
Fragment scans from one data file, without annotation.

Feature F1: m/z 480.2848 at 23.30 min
102.1277:100
102.8493:5
103.1311:4
168.1142:4
229.0892:3
233.1053:3
236.1451:6
269.1148:3
286.1507:5
322.1243:7
359.1333:2
424.1866:4
471.2324:4

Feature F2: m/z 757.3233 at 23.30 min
757.3236:100

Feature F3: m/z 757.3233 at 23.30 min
121.0873:2
122.0935:2
217.0840:4
266.0960:2
291.1143:10
292.1172:4
293.1281:100
293.2829:2
294.1284:20
295.1311:7
319.1431:36
320.1458:7
347.1400:37
348.1402:10
379.1626:46
380.1695:9
381.1569:3
407.1944:2

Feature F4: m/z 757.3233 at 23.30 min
120.0781:18
140.0473:23
158.0921:34
168.0773:14
185.0839:32
291.1390:15
293.1197:90
294.1306:32
319.0346:24
319.1565:24
343.1540:19
347.0680:22
352.1343:22
379.1600:100
381.1732:16
407.1880:70
725.3240:15
727.1720:17

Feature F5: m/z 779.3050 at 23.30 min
779.3054:100

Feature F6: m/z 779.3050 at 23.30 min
180.0795:5
208.0768:2
366.1845:3
401.1454:100
402.1499:31
403.1349:5

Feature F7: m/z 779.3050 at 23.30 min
131.0491:6
189.0749:6
196.1074:5
197.1123:16
238.2540:3
246.0850:7
285.0993:6
359.1617:9
393.1577:12
401.1428:100
402.1493:20
406.3580:3
423.2352:13
423.2863:5
501.2714:5
650.3305:10

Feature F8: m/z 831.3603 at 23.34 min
831.3584:100

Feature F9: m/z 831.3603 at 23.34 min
168.0749:66
171.0920:53
208.1085:46
221.1078:56
305.1208:46
323.1651:49
333.1495:75
347.1762:44
391.1690:57
407.1955:54
408.1706:53
451.2241:69
513.7800:92
769.3284:57
799.3264:76
805.3466:44
816.3358:63
831.3516:100

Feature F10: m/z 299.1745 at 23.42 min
299.1744:100

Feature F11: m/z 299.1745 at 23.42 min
103.0752:8
107.0831:13
117.0664:7
128.0461:9
142.0613:17
143.0706:19
144.0795:100
145.0755:11
186.1159:11
213.1052:8
223.1219:13
224.1258:31
225.1251:13
226.0132:9
234.1135:21
281.1783:38
282.1761:10
299.1712:19

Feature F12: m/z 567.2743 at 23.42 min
566.2708:4
567.2738:100
